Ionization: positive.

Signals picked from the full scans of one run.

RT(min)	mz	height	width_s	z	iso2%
16.68	103.957	1.8e1	3	-	-
16.69	566.889	4.0e1	7	-	-
16.70	362.931	5.9e1	9	-	-
16.70	673.616	5.6e1	2	-	-
16.70	734.762	4.9e1	3	-	-
16.70	698.645	4.5e1	3	-	-
16.70	492.461	3.0e1	6	-	-
16.70	750.710	3.0e1	5	-	-
16.70	499.481	2.6e1	6	-	-
16.71	637.632	7.9e1	4	-	-
16.71	551.530	6.8e1	8	-	-
16.71	657.608	6.4e1	3	-	-
16.71	498.897	5.7e1	6	-	-
16.72	677.662	6.5e1	7	-	-
16.72	586.529	5.3e1	7	-	-
16.72	701.655	5.0e1	4	-	-
16.72	355.288	2.7e1	5	-	-
16.72	471.345	2.4e1	3	-	-
16.72	773.789	2.4e1	5	-	-
16.72	497.464	2.3e1	3	-	-
16.72	537.897	1.7e1	4	-	-
16.72	383.296	1.6e1	4	-	-
16.73	574.536	9.0e1	5	-	-
16.73	540.548	8.7e1	13	-	-
16.73	567.562	7.9e1	5	-	-
16.73	563.527	7.8e1	6	-	-
16.73	690.674	7.4e1	5	-	-
16.73	670.637	6.4e1	4	-	-
16.73	680.668	6.3e1	6	-	-
16.73	634.862	3.2e1	4	-	-
16.74	595.596	8.3e1	7	-	-
16.74	642.589	6.9e1	5	-	-
16.74	700.662	6.7e1	9	-	-
16.74	539.524	6.2e1	7	-	-
16.74	573.509	5.2e1	4	-	-
16.75	674.650	8.6e1	9	-	-
16.75	614.555	7.3e1	6	-	-
16.75	534.496	7.1e1	7	-	-
16.75	720.711	4.8e1	5	-	-
16.75	733.697	2.9e1	4	-	-
16.75	529.411	2.8e1	4	-	-
16.75	476.418	1.6e1	5	-	-
16.76	633.603	9.0e1	4	-	-
16.76	651.645	7.9e1	5	-	-
16.76	713.652	4.2e1	5	-	-
16.76	702.864	3.3e1	3	-	-
16.76	147.935	2.7e1	7	-	-
16.77	659.665	4.5e1	5	-	-
16.77	326.881	2.5e1	5	-	-
16.77	401.289	1.9e1	5	-	-
16.78	686.643	8.2e1	3	-	-
16.78	534.505	7.9e1	7	-	-
16.78	520.491	5.7e1	6	-	-
16.78	146.985	3.4e1	4	-	-
16.78	149.935	2.4e1	4	-	-
16.79	628.586	7.5e1	4	-	-
16.79	546.500	6.8e1	8	-	-
16.79	675.649	6.6e1	9	-	-
16.79	563.538	7.7e1	4	-	-
16.79	542.547	5.7e1	4	-	-
16.79	498.889	3.9e1	4	-	-
16.79	734.730	3.7e1	6	-	-
16.79	149.023	3.2e1	3	-	-
16.79	679.550	2.4e1	4	-	-
16.80	658.611	9.3e1	5	-	-
16.81	524.509	8.8e1	6	-	-
16.81	547.497	4.6e1	5	-	-
16.82	672.629	8.2e1	5	-	-
16.82	615.552	7.7e1	7	-	-
16.82	673.645	6.0e1	6	-	-
16.82	629.565	5.7e1	6	-	-
16.82	687.646	4.8e1	3	-	-
16.82	558.497	4.2e1	5	-	-
16.83	536.174	8.4e1	3	-	-
16.83	559.482	3.9e1	3	-	-
16.84	651.659	8.8e1	8	-	-
16.84	583.573	7.6e1	4	-	-
16.84	506.463	5.0e1	4	-	-
16.84	471.333	2.2e1	5	-	-
16.85	647.615	9.2e1	19	-	-
16.85	674.658	9.1e1	2	-	-
16.85	666.678	8.6e1	5	-	-
16.85	659.618	8.1e1	9	-	-
16.85	111.024	2.0e1	5	-	-
16.86	649.651	8.4e1	5	-	-
16.86	560.516	7.5e1	7	-	-
16.86	691.679	5.2e1	3	-	-
16.86	338.351	2.8e1	5	-	-
16.87	628.568	8.0e1	8	-	-
16.87	520.476	5.9e1	3	-	-
16.87	702.845	3.2e1	4	-	-
16.87	357.263	2.2e1	6	-	-
16.88	656.606	8.1e1	7	-	-
16.88	534.503	7.8e1	4	-	-
16.88	149.937	2.2e1	5	-	-
16.89	692.699	8.7e1	7	-	-
16.89	589.544	7.9e1	13	-	-
16.89	566.883	4.2e1	5	-	-
16.90	720.699	5.7e1	5	-	-
16.90	535.490	5.6e1	8	-	-
